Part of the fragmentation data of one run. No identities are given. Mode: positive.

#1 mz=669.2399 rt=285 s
104.061  205, 119.082  215, 125.057  215, 129.055  205, 129.070  467, 131.082  215, 135.077  224, 139.074  215, 144.997  205, 145.057  224, 147.083  336, 149.101  215, 155.063  233, 168.075  215, 173.100  215, 177.120  233, 181.098  243, 183.134  224, 189.123  224, 191.069  243, 194.109  224, 227.147  224, 337.098  233, 337.215  224, 341.199  224, 345.125  999, 346.136  682, 349.237  243, 352.227  261, 379.128  233, 429.183  308, 522.349  224, 529.240  224, 544.958  224, 609.258  215, 662.372  224

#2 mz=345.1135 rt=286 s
105.032  251, 106.036  31, 107.050  21, 117.072  21, 125.093  21, 135.116  33, 163.073  999, 164.077  205, 175.111  34, 177.089  31, 209.114  23, 240.231  67, 291.192  37, 343.192  31

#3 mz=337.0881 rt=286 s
94.897  134, 111.117  188, 123.115  148, 135.077  127, 141.091  127, 143.105  127, 150.062  174, 153.089  161, 159.062  141, 161.095  127, 168.131  161, 177.087  134, 180.002  127, 180.093  127, 195.099  168, 211.091  148, 212.054  127, 221.094  141, 221.958  141, 227.160  161, 229.136  134, 269.156  161, 287.155  141, 291.226  154, 298.065  134, 319.151  141, 321.185  134, 334.239  134, 335.181  127, 335.217  999

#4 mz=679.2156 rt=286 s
121.098  34, 135.077  37, 137.090  37, 143.105  34, 145.069  36, 171.097  36, 189.087  39, 195.102  37, 223.144  34, 227.121  37, 233.120  40, 240.129  39, 245.149  43, 265.133  37, 295.223  45, 316.185  43, 317.126  46, 335.217  111, 336.237  45, 337.103  552, 338.107  122, 343.701  42, 363.203  37, 365.134  999, 366.137  348, 367.150  54, 395.233  37, 408.702  37, 444.393  39, 467.326  42, 516.671  43, 564.489  39, 593.114  39, 617.353  37, 664.389  53, 677.412  46

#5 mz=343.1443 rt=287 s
91.055  35, 105.032  548, 106.033  32, 111.078  35, 111.111  50, 117.066  35, 137.093  60, 153.076  42, 155.108  39, 158.994  34, 163.073  999, 164.077  251, 166.081  44, 181.113  50, 196.106  37, 199.130  50, 201.085  39, 209.148  35, 223.073  46, 227.052  41, 232.086  37, 234.107  51, 240.228  127, 241.227  50, 266.160  41, 282.281  37, 291.186  71, 295.021  34, 309.205  32, 341.277  46, 341.305  35

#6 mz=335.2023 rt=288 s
104.891  490, 105.031  999, 117.003  396, 131.048  358, 131.082  377, 133.054  358, 149.057  849, 150.062  849, 155.056  415, 183.212  452, 221.961  490, 230.094  471, 247.142  528, 263.085  434, 275.092  358, 281.000  471, 281.256  377, 285.138  415, 303.316  565, 305.206  377, 305.894  358, 317.200  396, 319.211  434, 333.202  773

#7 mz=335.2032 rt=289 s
97.966  138, 102.987  159, 105.034  303, 119.084  193, 125.094  131, 149.058  999, 149.132  159, 150.061  654, 150.129  131, 165.125  138, 177.088  138, 201.145  138, 203.137  152, 207.103  152, 209.145  152, 223.085  138, 230.118  152, 231.172  138, 243.102  152, 247.208  152, 262.994  145, 275.105  159, 276.109  234, 283.200  172, 299.240  165, 304.088  145, 306.134  152, 315.146  145, 317.211  138, 325.163  186, 325.838  145, 326.157  145, 328.661  145, 329.173  159, 333.161  152, 333.202  269

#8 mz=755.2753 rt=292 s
107.050  459, 116.059  409, 117.068  705, 137.058  393, 149.057  623, 156.087  492, 159.082  393, 180.085  508, 181.096  475, 193.102  524, 195.111  999, 211.109  524, 211.148  557, 222.115  442, 253.153  393, 257.108  442, 275.184  475, 307.185  688, 309.160  426, 353.227  393, 365.135  475, 365.168  409, 395.174  770, 417.446  409, 455.217  639, 457.327  393, 549.334  409, 553.237  409, 575.242  508, 583.090  475, 609.377  475, 615.290  492, 625.387  426, 675.392  426, 753.311  639, 753.454  459

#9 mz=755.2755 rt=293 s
103.056  434, 107.085  490, 117.068  434, 129.064  716, 133.090  509, 135.087  528, 141.066  754, 143.085  905, 147.080  490, 193.094  452, 195.115  754, 203.134  452, 206.110  528, 213.051  490, 227.127  660, 253.161  811, 268.107  490, 271.170  471, 307.185  566, 310.172  471, 313.177  754, 331.866  585, 365.133  660, 397.894  452, 444.254  471, 455.195  999, 536.876  452, 569.199  452, 614.309  585, 620.875  471, 673.832  528, 695.289  641, 696.324  452, 734.425  490, 751.355  641, 753.436  509

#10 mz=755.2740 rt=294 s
92.029  390, 105.069  734, 115.052  453, 129.076  484, 137.098  390, 143.084  687, 145.100  781, 147.076  500, 167.082  468, 168.091  500, 169.097  593, 182.105  437, 192.109  406, 193.102  921, 195.114  999, 197.104  390, 207.113  406, 211.144  968, 219.153  484, 255.132  687, 285.134  406, 336.166  406, 337.105  484, 351.195  406, 365.136  609, 373.186  640, 375.201  468, 389.998  390, 395.183  531, 423.140  406, 455.199  406, 515.223  687, 599.041  406, 663.325  421, 718.435  437, 753.476  406

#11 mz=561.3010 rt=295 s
107.084  178, 125.095  115, 133.086  152, 179.102  105, 189.113  112, 213.109  445, 227.127  653, 231.121  310, 245.134  659, 261.106  218, 262.117  119, 299.182  346, 323.123  185, 324.115  135, 337.106  122, 355.206  504, 356.210  211, 365.136  105, 369.225  188, 371.225  125, 373.218  979, 374.220  320, 383.205  142, 387.235  630, 388.235  185, 389.234  119, 401.214  735, 402.218  165, 415.229  142, 487.266  112, 523.317  119, 525.304  366, 526.307  211, 543.312  999, 544.319  340, 559.321  139

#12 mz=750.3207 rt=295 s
105.072  186, 129.068  186, 154.076  179, 160.986  179, 167.083  207, 169.096  214, 184.069  165, 195.115  344, 209.157  165, 211.102  186, 217.080  165, 253.158  296, 267.084  165, 281.173  179, 365.131  282, 373.201  840, 374.207  193, 395.173  165, 405.313  165, 411.734  193, 412.246  165, 433.220  214, 434.217  234, 450.723  165, 493.232  276, 535.274  186, 545.994  172, 552.657  241, 553.256  200, 554.271  186, 572.148  200, 613.285  999, 614.289  386, 673.309  379, 675.311  234, 747.448  179

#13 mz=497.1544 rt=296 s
105.031  250, 133.102  250, 134.028  272, 135.117  238, 145.050  227, 162.131  261, 191.138  306, 197.004  216, 216.141  306, 233.098  295, 252.036  284, 260.094  216, 261.107  999, 273.074  261, 277.219  227, 282.137  227, 296.108  250, 312.209  318, 313.201  238, 329.130  295, 333.113  261, 335.180  238, 337.101  477, 338.103  238, 348.108  250, 351.224  227, 367.181  250, 449.259  238, 451.124  272, 453.191  238, 459.200  250, 463.218  284, 466.325  250, 469.318  261, 494.110  329, 495.281  272

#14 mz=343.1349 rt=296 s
105.032  513, 106.035  42, 107.041  44, 115.077  53, 125.055  42, 127.003  44, 141.088  47, 147.114  42, 151.994  44, 163.074  999, 163.107  47, 163.130  44, 164.077  160, 167.102  42, 169.123  53, 171.115  44, 175.109  47, 191.102  49, 199.167  42, 207.137  62, 226.085  53, 227.127  55, 227.196  44, 233.044  47, 240.225  93, 257.108  47, 258.123  42, 267.134  64, 273.140  53, 282.114  47, 285.141  51, 288.164  42, 303.155  53, 323.214  53, 324.185  71, 333.273  47

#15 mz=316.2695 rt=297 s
95.085  30, 105.032  261, 105.067  34, 121.103  40, 133.101  41, 137.130  44, 143.100  31, 149.033  32, 149.058  999, 150.061  124, 163.074  49, 166.127  52, 177.088  82, 181.156  38, 183.134  34, 189.108  38, 206.140  30, 209.117  30, 211.059  35, 217.083  29, 225.103  30, 226.241  32, 228.093  36, 239.235  30, 245.228  43, 250.251  31, 251.203  32, 263.232  34, 268.265  31, 280.261  234, 281.050  30, 281.259  64, 285.107  34, 298.271  322, 299.281  102, 300.290  34

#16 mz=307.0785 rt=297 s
117.016  594, 119.092  513, 129.064  945, 130.076  540, 136.916  567, 137.058  594, 153.094  540, 167.007  540, 183.096  513, 192.137  513, 193.122  567, 201.155  729, 202.109  513, 205.117  567, 205.165  540, 209.129  621, 222.097  675, 227.148  540, 235.097  621, 263.072  513, 265.149  702, 267.099  513, 273.199  648, 280.087  756, 283.026  648, 289.184  405, 305.167  999

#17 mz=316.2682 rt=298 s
95.081  95, 105.031  523, 106.034  151, 125.093  53, 129.055  70, 141.124  87, 147.056  67, 148.117  56, 149.058  999, 150.061  162, 151.066  67, 163.145  59, 177.090  92, 179.094  67, 183.099  53, 209.056  70, 213.158  62, 219.171  70, 221.183  59, 228.874  59, 229.085  73, 233.168  53, 236.229  59, 239.098  59, 245.229  134, 251.210  78, 263.127  64, 264.147  64, 274.172  70, 275.198  59, 278.121  59, 279.228  95, 280.260  215, 281.262  56, 298.268  109, 314.160  59

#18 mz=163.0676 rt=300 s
97.995  75, 105.032  999, 106.033  227, 121.973  55, 125.095  68, 131.050  71, 138.044  75, 143.989  62, 152.055  75

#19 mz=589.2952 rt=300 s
97.100  102, 125.095  165, 157.085  73, 171.098  52, 177.114  62, 213.112  235, 214.113  47, 227.126  639, 228.128  135, 245.138  82, 277.213  50, 325.389  46, 326.204  52, 329.163  44, 337.107  70, 365.191  58, 383.205  413, 384.208  147, 385.212  52, 395.233  44, 397.219  240, 401.215  999, 402.214  219, 415.231  478, 416.231  143, 421.261  44, 435.697  46, 535.287  108, 551.275  53, 553.298  553, 554.304  285, 555.305  71, 555.355  59, 571.309  656, 572.312  273, 573.335  52

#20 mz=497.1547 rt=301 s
117.065  147, 125.975  186, 143.143  147, 177.096  147, 178.089  163, 179.096  163, 181.100  163, 186.084  147, 195.108  209, 201.040  155, 224.906  155, 251.178  186, 255.043  170, 261.108  999, 262.113  279, 270.103  194, 288.940  163, 294.209  155, 305.240  147, 308.210  186, 318.206  170, 359.213  155, 377.153  147, 380.147  163, 395.241  147, 399.247  147, 402.133  155, 411.069  155, 417.718  194, 423.255  178, 424.163  155, 443.333  178, 445.332  155, 463.222  155, 465.323  155, 494.246  178

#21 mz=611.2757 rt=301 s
93.067  487, 123.005  487, 137.056  609, 143.081  609, 175.096  658, 191.014  560, 193.042  634, 197.065  634, 199.127  560, 205.100  512, 209.036  512, 231.091  512, 233.107  658, 245.133  634, 247.095  585, 250.152  560, 277.091  536, 301.079  536, 308.155  536, 333.088  536, 337.108  682, 365.128  804, 369.856  560, 371.203  512, 401.217  975, 433.182  706, 443.174  682, 453.242  512, 491.158  560, 493.236  634, 503.136  536, 555.305  999, 574.328  512, 575.315  536, 608.322  731, 609.351  755

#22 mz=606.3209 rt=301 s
107.103  83, 112.088  83, 125.091  153, 135.083  101, 143.103  146, 171.100  257, 213.110  87, 227.127  267, 261.104  146, 262.113  121, 267.125  101, 267.156  80, 293.126  114, 293.197  90, 337.102  114, 347.215  80, 351.119  80, 365.132  999, 366.136  257, 380.120  80, 383.206  239, 384.191  90, 397.223  177, 401.212  506, 402.222  288, 403.221  118, 415.230  146, 416.231  187, 463.303  80, 467.227  83, 553.297  309, 554.299  139, 571.309  531, 572.311  316, 573.315  118, 591.904  97

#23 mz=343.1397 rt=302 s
105.032  483, 106.034  173, 111.046  45, 125.097  43, 130.996  47, 145.064  37, 145.127  43, 149.052  37, 155.105  59, 163.074  999, 164.078  150, 178.995  43, 193.163  47, 197.121  43, 205.094  45, 217.153  47, 227.124  51, 242.130  47, 248.100  41, 261.103  43, 267.183  57, 275.099  39, 277.236  45, 279.233  37, 287.199  43, 288.201  51, 292.133  47, 296.105  45, 300.166  37, 305.202  47, 307.193  89, 307.224  37, 309.195  37, 325.191  47, 327.073  45, 339.252  45

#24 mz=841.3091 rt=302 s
91.053  479, 97.098  458, 105.067  541, 107.081  541, 108.083  479, 123.082  458, 131.082  458, 133.100  479, 137.093  479, 156.085  749, 157.097  999, 160.122  458, 166.081  458, 173.126  458, 190.981  458, 191.091  458, 193.091  500, 201.121  458, 207.111  624, 213.135  500, 223.136  541, 234.086  541, 279.120  479, 280.174  500, 281.160  812, 327.156  479, 422.306  479, 437.222  500, 443.279  479, 542.239  604, 546.370  604, 565.292  479, 579.893  541, 664.195  562, 715.183  666, 839.455  645

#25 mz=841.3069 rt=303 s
91.055  470, 95.048  490, 105.070  431, 107.044  548, 129.068  764, 131.081  548, 141.067  450, 145.100  490, 161.097  431, 168.078  490, 178.068  431, 194.101  548, 195.111  999, 196.112  450, 213.045  490, 219.113  803, 220.129  450, 222.135  450, 254.158  490, 279.173  529, 282.174  490, 299.134  509, 307.112  450, 331.066  529, 362.177  607, 405.113  470, 421.201  607, 481.218  881, 541.228  705, 608.307  470, 639.210  490, 641.298  666, 701.347  470, 809.365  490, 837.401  490, 839.334  646

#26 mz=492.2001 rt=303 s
105.031  275, 106.031  146, 117.089  699, 118.092  166, 135.043  96, 135.915  104, 143.057  108, 149.020  183, 149.058  999, 149.108  92, 150.034  112, 150.062  87, 154.005  87, 159.077  96, 159.115  87, 188.104  117, 193.083  841, 222.127  87, 225.154  100, 227.175  87, 245.059  100, 262.118  92, 265.102  208, 273.137  108, 295.110  96, 299.099  125, 305.161  100, 321.114  100, 325.163  87, 341.098  346, 342.102  108, 401.188  117, 404.197  92, 411.270  133, 459.298  121, 476.194  96

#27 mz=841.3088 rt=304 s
91.051  440, 95.048  999, 105.070  309, 107.080  285, 110.975  357, 119.084  392, 121.063  321, 121.098  535, 144.106  285, 169.089  285, 179.088  309, 183.085  297, 196.116  440, 207.118  321, 209.129  345, 219.116  440, 221.129  797, 222.131  404, 261.162  309, 279.174  535, 280.176  428, 333.175  309, 344.151  309, 410.194  309, 421.194  440, 422.197  702, 481.218  511, 525.275  404, 525.312  321, 541.229  535, 572.591  297, 661.296  369, 687.870  333, 700.322  547, 837.392  345, 839.385  357

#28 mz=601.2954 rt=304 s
123.075  80, 125.057  74, 146.093  77, 153.085  74, 163.064  84, 191.149  84, 193.119  77, 213.112  77, 223.130  77, 227.127  174, 233.111  84, 233.173  84, 261.105  480, 262.144  87, 279.093  80, 295.161  84, 309.147  77, 309.217  87, 313.208  97, 332.696  77, 337.096  127, 339.127  80, 352.242  77, 365.133  999, 366.138  154, 397.224  141, 413.217  148, 415.233  111, 429.171  97, 459.187  80, 567.311  131, 575.353  77, 583.315  164, 598.267  80, 599.336  148, 599.408  80

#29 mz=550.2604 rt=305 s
107.084  83, 117.070  160, 123.119  93, 131.081  193, 140.077  83, 145.100  107, 158.108  77, 167.107  77, 173.132  619, 189.117  83, 231.120  153, 233.152  873, 234.153  123, 249.040  97, 261.107  103, 273.140  80, 283.247  77, 293.175  127, 311.964  83, 337.103  346, 338.101  166, 353.192  107, 390.222  90, 392.082  93, 413.210  143, 415.215  103, 473.234  999, 474.244  273, 515.326  80, 519.024  83, 526.992  113, 528.008  120, 547.307  113, 547.352  123, 548.326  107, 548.370  93

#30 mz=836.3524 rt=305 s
97.062  287, 109.063  459, 117.069  413, 121.059  264, 133.061  276, 135.075  391, 154.075  402, 155.083  287, 161.090  287, 171.115  276, 181.097  287, 193.101  356, 195.122  264, 203.080  333, 210.049  264, 210.118  287, 211.131  299, 213.122  276, 219.114  264, 221.129  413, 236.153  264, 297.190  655, 335.228  310, 346.245  264, 383.157  264, 459.235  391, 491.216  436, 519.260  436, 546.645  264, 580.280  276, 639.298  540, 699.325  999, 700.328  597, 711.445  276, 759.343  551, 760.342  391

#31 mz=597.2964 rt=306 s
105.068  196, 107.083  225, 116.082  206, 135.038  215, 135.075  206, 145.093  206, 153.091  313, 169.015  206, 189.164  215, 205.117  215, 222.136  245, 226.112  206, 227.123  294, 230.142  215, 241.150  235, 267.089  206, 283.097  215, 283.154  206, 295.196  245, 357.220  235, 365.187  206, 388.214  206, 404.201  225, 416.224  245, 446.743  235, 479.260  206, 490.299  225, 517.273  225, 547.431  206, 549.223  206, 557.440  264, 561.239  235, 577.342  225, 594.319  284, 595.288  274, 595.344  999

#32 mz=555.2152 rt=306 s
91.055  363, 105.069  530, 111.080  363, 117.067  636, 131.084  469, 143.105  363, 144.096  348, 145.099  636, 149.093  394, 152.116  454, 161.049  333, 165.127  333, 169.116  378, 173.126  333, 227.058  560, 227.128  999, 227.190  348, 233.150  560, 236.018  348, 245.140  333, 261.102  530, 273.173  348, 277.216  363, 293.210  363, 295.230  348, 321.109  348, 337.095  348, 369.233  606, 396.685  348, 455.285  348, 495.209  787, 503.325  530, 511.510  348, 519.334  378, 537.342  469, 538.362  394

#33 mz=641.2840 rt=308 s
101.059  252, 111.045  402, 149.006  205, 149.059  196, 199.116  215, 202.118  280, 210.993  205, 255.151  215, 282.127  224, 284.960  196, 309.203  205, 317.207  196, 319.111  205, 322.662  196, 324.178  196, 325.210  233, 331.160  224, 333.179  196, 365.136  299, 384.189  233, 398.227  215, 401.186  205, 405.213  205, 413.220  205, 415.264  252, 431.190  215, 471.277  205, 488.219  215, 497.346  224, 522.327  233, 570.272  252, 591.350  355, 616.722  205, 622.095  215, 638.038  215, 639.333  999

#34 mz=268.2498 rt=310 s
107.080  321, 125.093  446, 131.084  428, 133.063  500, 147.061  339, 150.137  375, 153.099  357, 154.092  357, 160.044  446, 169.056  999, 177.069  375, 178.058  607, 189.161  428, 195.948  339, 199.094  410, 201.161  339, 207.141  482, 223.201  446, 224.094  250, 233.199  357, 236.092  428, 245.087  910

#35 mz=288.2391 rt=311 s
106.085  999, 107.087  31, 109.099  24, 183.171  21, 227.198  432, 228.201  70, 229.208  22, 270.242  60, 271.242  23

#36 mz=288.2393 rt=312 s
88.075  20, 95.083  22, 106.085  999, 107.086  85, 109.100  23, 183.172  22, 227.198  393, 228.200  86, 270.240  94, 271.245  49

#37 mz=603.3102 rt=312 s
97.102  98, 107.085  114, 109.096  73, 111.081  63, 116.046  63, 125.096  237, 153.090  106, 171.098  71, 177.106  63, 181.121  61, 193.119  71, 213.112  83, 227.126  441, 241.141  68, 261.108  242, 291.189  76, 365.134  699, 366.137  192, 397.218  810, 398.221  131, 415.231  999, 416.233  368, 417.244  141, 429.245  139, 454.119  66, 541.261  78, 549.305  111, 550.323  116, 563.077  73, 567.313  396, 568.318  235, 569.325  76, 585.323  517, 586.327  174, 592.301  66, 603.308  81

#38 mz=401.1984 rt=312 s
95.050  193, 101.063  193, 111.042  286, 123.113  168, 127.109  185, 129.906  202, 134.069  168, 155.108  210, 170.001  243, 179.024  168, 182.107  176, 183.104  193, 193.036  210, 193.115  168, 200.077  193, 201.111  999, 205.156  168, 225.113  168, 227.121  185, 228.075  235, 255.156  168, 271.117  235, 273.167  403, 277.005  168, 292.187  176, 301.673  218, 309.213  193, 323.195  193, 327.149  218, 334.679  243, 363.125  218, 367.302  176, 369.229  193, 385.117  193, 387.243  218, 399.075  176

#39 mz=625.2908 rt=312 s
106.065  279, 108.085  225, 121.022  311, 121.065  225, 123.073  215, 125.095  301, 141.107  279, 147.114  290, 151.986  247, 166.076  225, 168.055  258, 173.102  225, 231.060  236, 247.083  236, 247.105  258, 251.150  344, 261.121  344, 310.116  322, 312.255  236, 337.102  999, 337.167  258, 337.231  558, 338.105  505, 362.661  236, 383.149  258, 388.260  236, 398.231  279, 417.235  290, 427.248  247, 437.205  322, 457.196  236, 569.322  236, 593.316  258, 603.443  236, 607.410  236, 623.263  376

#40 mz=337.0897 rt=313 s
103.058  51, 107.083  48, 116.058  48, 123.075  48, 131.084  53, 152.109  48, 155.090  51, 183.005  51, 187.984  58, 203.148  51, 223.129  56, 255.145  46, 257.216  58, 279.100  56, 289.217  46, 294.239  36, 308.252  48, 313.099  46, 319.218  53, 334.671  53, 335.217  999, 335.275  56

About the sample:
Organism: Homo sapiens
Instrument: maXis
Study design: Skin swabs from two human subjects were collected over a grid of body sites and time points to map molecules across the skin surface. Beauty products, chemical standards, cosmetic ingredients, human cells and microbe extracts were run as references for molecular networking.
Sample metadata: material: skin swab
Data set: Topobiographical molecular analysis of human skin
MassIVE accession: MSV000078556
